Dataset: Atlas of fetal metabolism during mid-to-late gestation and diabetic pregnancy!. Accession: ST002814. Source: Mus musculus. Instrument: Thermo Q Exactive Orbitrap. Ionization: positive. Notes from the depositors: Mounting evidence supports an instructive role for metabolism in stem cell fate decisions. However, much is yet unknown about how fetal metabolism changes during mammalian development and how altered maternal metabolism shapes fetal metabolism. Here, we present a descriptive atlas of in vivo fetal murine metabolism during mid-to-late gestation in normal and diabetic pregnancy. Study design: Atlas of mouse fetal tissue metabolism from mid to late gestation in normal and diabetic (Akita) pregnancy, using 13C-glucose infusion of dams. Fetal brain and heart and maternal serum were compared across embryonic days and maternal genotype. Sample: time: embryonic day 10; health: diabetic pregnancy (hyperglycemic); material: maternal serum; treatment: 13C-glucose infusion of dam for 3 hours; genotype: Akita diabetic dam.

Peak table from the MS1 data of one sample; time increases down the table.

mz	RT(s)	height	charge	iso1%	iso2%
348.070	557	1.2e5	-	-	-
97.992	557	1.2e5	-	-	-
125.985	557	1.0e5	-	-	-
393.044	557	1.0e5	-	-	-
665.073	561	3.3e5	-	-	-
498.058	561	2.8e5	1	51	-
355.010	561	2.8e5	-	-	-
315.133	561	2.5e5	-	-	-
339.034	561	2.3e5	-	-	-
818.108	561	2.2e5	2	79	-
82.760	561	2.2e5	-	-	-
287.054	561	2.0e5	-	-	-
357.007	561	1.6e5	-	-	-
811.620	561	1.0e5	-	-	-
166.026	561	1.0e5	-	-	-
132.061	561	9.0e4	-	-	-
803.133	561	8.8e4	-	-	-
623.133	561	8.1e4	-	-	-
400.243	561	7.9e4	-	-	-
77.801	561	6.3e4	-	-	-
331.005	564	2.7e5	-	-	-
315.011	564	2.7e5	-	-	-
331.070	564	2.4e5	-	-	-
331.011	564	1.8e5	-	-	-
315.027	564	1.4e5	-	-	-
88.039	564	1.3e5	-	-	-
71.789	564	1.0e5	-	-	-
342.028	564	9.4e4	-	-	-
664.080	564	9.3e4	-	-	-
146.044	564	7.3e4	-	-	-
370.531	564	6.5e4	-	-	-
343.190	567	3.5e5	-	-	-
315.219	567	3.5e5	1	28	-
315.185	567	2.5e5	-	-	-
649.096	567	2.2e5	-	-	-
349.016	567	1.9e5	-	-	-
340.181	567	1.7e5	-	-	-
810.120	567	1.6e5	2	72	-
315.102	567	1.5e5	-	-	-
294.041	567	1.3e5	-	-	-
312.174	567	1.2e5	-	-	-
359.006	567	9.5e4	-	-	-
73.524	567	6.1e4	-	-	-
323.054	570	2.8e5	2	65	-
480.085	570	2.5e5	2	35	-
293.138	570	2.2e5	-	-	-
247.092	570	2.0e5	-	-	-
802.131	570	1.5e5	-	-	-
315.036	570	1.4e5	-	-	-
315.021	570	1.2e5	-	-	-
417.046	570	1.1e5	-	-	-
803.632	570	8.2e4	-	-	-
637.114	573	3.2e5	2	80	-
293.055	573	2.7e5	-	-	-
78.766	573	1.9e5	-	-	-
332.093	573	1.8e5	-	-	-
376.082	573	8.6e4	-	-	-
114.055	573	7.6e4	-	-	-
607.157	573	6.9e4	-	-	-
293.023	576	2.0e5	-	-	-
315.145	576	1.9e5	-	-	-
374.103	576	1.7e5	-	-	-
371.075	576	1.3e5	-	-	-
440.062	576	9.0e4	-	-	-
280.262	576	8.9e4	-	-	-
70.014	576	8.6e4	-	-	-
136.021	576	6.3e4	-	-	-
75.946	576	5.1e4	-	-	-
337.048	579	3.3e5	1	27	-
427.094	579	2.4e5	-	-	-
629.627	579	1.4e5	-	-	-
630.625	579	9.1e4	-	-	-
123.040	582	3.1e5	-	-	-
346.009	582	3.0e5	-	-	-
651.072	582	6.5e4	-	-	-
370.073	582	5.4e4	-	-	-
241.154	582	4.7e4	-	-	-
429.978	585	3.3e5	-	-	-
354.039	585	1.7e5	-	-	-
744.037	585	1.3e5	1	35	-
727.101	585	1.2e5	1	63	45
447.989	585	1.1e5	-	-	-
265.111	585	1.1e5	-	-	-
212.127	585	7.3e4	-	-	-
172.116	585	6.8e4	-	-	-
221.149	585	5.9e4	-	-	-
212.176	585	5.6e4	-	-	-
337.014	585	5.4e4	-	-	-
651.107	585	5.1e4	-	-	-
315.224	585	5.0e4	-	-	-
317.084	589	1.0e5	-	-	-
152.047	589	6.8e4	-	-	-
212.105	589	4.7e4	-	-	-
378.040	589	3.8e4	-	-	-
217.106	589	3.3e4	-	-	-
277.102	589	3.2e4	-	-	-
276.155	592	2.4e5	-	-	-
304.161	592	1.7e5	-	-	-
435.025	592	7.8e4	-	-	-
511.019	592	5.3e4	-	-	-
